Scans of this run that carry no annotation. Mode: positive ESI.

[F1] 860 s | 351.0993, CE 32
Product m/z	91.0540	201.8656	202.8733	218.8680	219.8741	220.8835	230.8691	258.8633	274.9798	286.9341	304.9439	319.1505	322.9574	336.9478
rel. int.	24	11	76	96	14	70	14	11	20	12	82	64	100	14

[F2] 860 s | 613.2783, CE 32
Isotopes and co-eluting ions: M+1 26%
Product m/z	164.1422	301.1413	335.1254
rel. int.	6	19	100

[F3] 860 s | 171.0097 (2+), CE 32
Product m/z	72.0445	74.9311	78.9307	89.0710	92.9462	95.9333	96.9413	106.9574	108.9413	110.9570	124.9705	138.9514	156.9625	157.0181
rel. int.	14	25	11	25	11	26	9	20	78	98	10	10	16	100

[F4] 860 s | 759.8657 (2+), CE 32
Product m/z	397.9037	405.8750	435.9202	439.9151	440.9120	453.9333	584.9057	596.8981	597.9010	598.8917	599.8934	612.9025	757.8645	920.8312
rel. int.	8	11	9	42	9	9	12	16	9	100	31	9	30	8

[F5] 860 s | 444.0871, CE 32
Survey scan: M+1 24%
Product m/z	55.9346	80.9474	91.0544	94.0415	105.0335	165.9708	221.9613	232.0178	239.9722	248.9481	266.9586	278.0236	296.0311	310.0486
rel. int.	12	5	100	6	28	9	42	5	22	6	12	38	7	5

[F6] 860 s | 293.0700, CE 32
Product m/z	56.9654	131.0378	149.0480	160.9922	179.0014	197.0141	202.8735	218.8716	220.8829	235.0630	253.0756	264.8260	271.0848	279.0540
rel. int.	11	34	21	14	10	12	17	19	30	49	100	22	16	65

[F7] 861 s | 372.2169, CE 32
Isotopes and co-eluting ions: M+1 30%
Product m/z	60.0811	66.8976	206.0099	243.8047	283.2643	302.9373	323.9490
rel. int.	100	8	8	8	54	9	11

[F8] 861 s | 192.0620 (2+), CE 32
Product m/z	51.9402	67.9352	83.9299	115.9661	127.9562	132.9588	144.9589	145.9667	159.9545	159.9828	163.9772	177.9624	177.9950
rel. int.	4	7	15	10	60	4	9	100	4	9	32	5	4

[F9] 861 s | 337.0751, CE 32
Product m/z	80.9474	201.8669	202.8722	208.8831	218.8683	220.8836	234.8992	248.8756	258.8652	279.0547	290.9636	308.9040	308.9705	322.9383
rel. int.	13	16	60	20	100	55	21	13	21	14	34	26	40	20

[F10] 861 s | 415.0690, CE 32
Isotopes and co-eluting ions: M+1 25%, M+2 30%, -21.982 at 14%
Product m/z	91.0544	131.0003	167.0017	243.0322	253.0226	269.0107	302.1443
rel. int.	100	5	6	5	6	5	5

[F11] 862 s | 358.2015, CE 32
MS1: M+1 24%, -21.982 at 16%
Product m/z	54.0842	57.0701	80.9481	90.0386	118.8743	269.2484
rel. int.	5	6	7	7	5	100

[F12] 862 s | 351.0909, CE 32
Product m/z	67.9355	80.9478	84.9374	201.8643	202.8745	218.8690	220.8847	230.8707	274.9795	304.9426	322.9585	336.9404	337.1323	351.0920
rel. int.	5	5	5	6	26	34	30	4	8	29	41	4	4	100

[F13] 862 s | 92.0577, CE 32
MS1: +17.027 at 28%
Product m/z	59.9304	59.9408	61.0286	66.0421	73.9382	84.0678	92.0576
rel. int.	11	12	9	7	3	4	100

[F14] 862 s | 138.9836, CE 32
Product m/z	51.9496	82.0064
rel. int.	100	89

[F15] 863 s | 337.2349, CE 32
Product m/z	201.8620	202.8734	208.8816	218.8683	219.8698	220.8837	230.8665	234.8979	242.9037	258.8569	290.9537	308.8889	308.9650	322.9153
rel. int.	14	66	20	100	25	73	14	16	14	27	39	22	38	35

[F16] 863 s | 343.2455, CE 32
Product m/z	283.2633	284.2665	343.2449
rel. int.	25	79	100

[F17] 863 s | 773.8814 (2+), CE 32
Product m/z	435.9244	437.9260	439.9143	453.9178	584.9088	596.8898	598.8922	599.8908	612.8837	743.8818	757.8696	758.8699	916.8515	917.8239
rel. int.	15	13	39	14	24	24	100	33	17	13	47	13	32	17

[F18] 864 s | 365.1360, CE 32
Product m/z	57.0692	80.9485	202.8737	215.9242	218.8711	220.8840	255.0788	259.8429	299.0661	318.9220	336.9330	365.1334
rel. int.	4	8	15	4	25	14	7	4	6	11	45	100

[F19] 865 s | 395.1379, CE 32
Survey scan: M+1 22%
Product m/z	131.0384	149.0483	160.9916	179.0023	197.0116	217.0546	235.0638	253.0748	261.0437	279.0542	297.0645	311.0790	363.1112	381.1205
rel. int.	13	6	6	6	6	7	51	55	11	94	82	7	100	20

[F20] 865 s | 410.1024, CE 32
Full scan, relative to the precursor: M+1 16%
Product m/z	55.9349	105.0335	149.0236	165.9720	221.9607	239.9691	248.9500	249.0224	265.9635	266.9587	278.0243	340.0248	379.0868	410.1031
rel. int.	18	33	100	15	56	24	15	9	14	23	66	9	15	18

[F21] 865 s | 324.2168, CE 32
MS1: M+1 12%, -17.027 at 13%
Product m/z	80.9479	149.0227	202.8736	209.8857	218.8678	219.8727	220.8843	278.9417	279.0562	290.9631	296.9531	297.0663	308.9729	314.9652
rel. int.	72	35	94	56	52	49	83	40	43	51	100	51	64	51

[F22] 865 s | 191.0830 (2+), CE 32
Product m/z	95.0848	109.1004	115.9662	121.1016	126.9263	127.9563	135.1170	144.9367	145.9670	149.1321	159.0472	163.0276	163.9773	191.0846
rel. int.	9	10	10	16	87	22	22	58	51	9	10	11	27	100

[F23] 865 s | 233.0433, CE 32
Product m/z	56.9651	84.9599	99.0807	100.9910	155.0381	173.0486	183.0325	189.0180	191.0596	201.0449	205.0104	217.1594	219.0272	219.0605
rel. int.	6	25	9	8	30	82	8	8	18	100	11	14	19	8

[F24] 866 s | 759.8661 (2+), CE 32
Product m/z	397.9025	405.8730	435.9184	437.9264	439.9158	440.9185	453.9308	584.8966	596.8994	597.9032	598.8913	599.8939	612.8975	757.8663
rel. int.	9	12	10	9	43	9	11	12	16	8	100	30	9	24

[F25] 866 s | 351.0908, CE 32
Product m/z	80.9476	84.9380	201.8667	202.8730	216.8917	218.8682	220.8837	230.8670	274.9783	301.2172	304.9423	319.2278	322.9576	351.0901
rel. int.	6	5	5	29	6	38	32	6	9	15	31	15	41	100

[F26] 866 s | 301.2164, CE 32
Product m/z	300.9855	301.0805	301.1404	301.2058
rel. int.	2	2	100	4

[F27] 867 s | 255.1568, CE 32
Product m/z	80.9480	84.9598	139.0733	146.9791	164.9884	190.9697	194.9999	196.9566	208.9785	213.0108	222.9945	226.9843	241.0054	255.1598
rel. int.	14	100	17	14	19	16	30	25	41	57	58	32	38	20

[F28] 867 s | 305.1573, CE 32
Product m/z	51.9405	67.9351	201.8652	202.8736	203.8798	218.8690	219.8755	220.8839	221.8857	234.9012	242.9057	276.8551	290.9617	305.1599
rel. int.	8	13	17	36	13	50	19	59	7	9	7	9	15	100

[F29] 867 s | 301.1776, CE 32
Product m/z	173.0487	175.0437	245.0785
rel. int.	49	100	74

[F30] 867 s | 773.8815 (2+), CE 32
Product m/z	437.9202	439.9168	453.9284	584.9019	596.8978	598.8924	599.8928	612.9016	743.8838	757.8604	758.8605	771.8611	916.8467	917.8450
rel. int.	14	48	16	19	16	100	31	19	14	38	14	14	37	13

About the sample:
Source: Homo sapiens
Instrument: Thermo Q Exactive HF-X Orbitrap
Preparation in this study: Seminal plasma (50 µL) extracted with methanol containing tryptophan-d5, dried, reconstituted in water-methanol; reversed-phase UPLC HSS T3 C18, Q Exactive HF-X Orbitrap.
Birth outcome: Not-live birth
Material: seminal plasma
Clinical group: low semen quality
Run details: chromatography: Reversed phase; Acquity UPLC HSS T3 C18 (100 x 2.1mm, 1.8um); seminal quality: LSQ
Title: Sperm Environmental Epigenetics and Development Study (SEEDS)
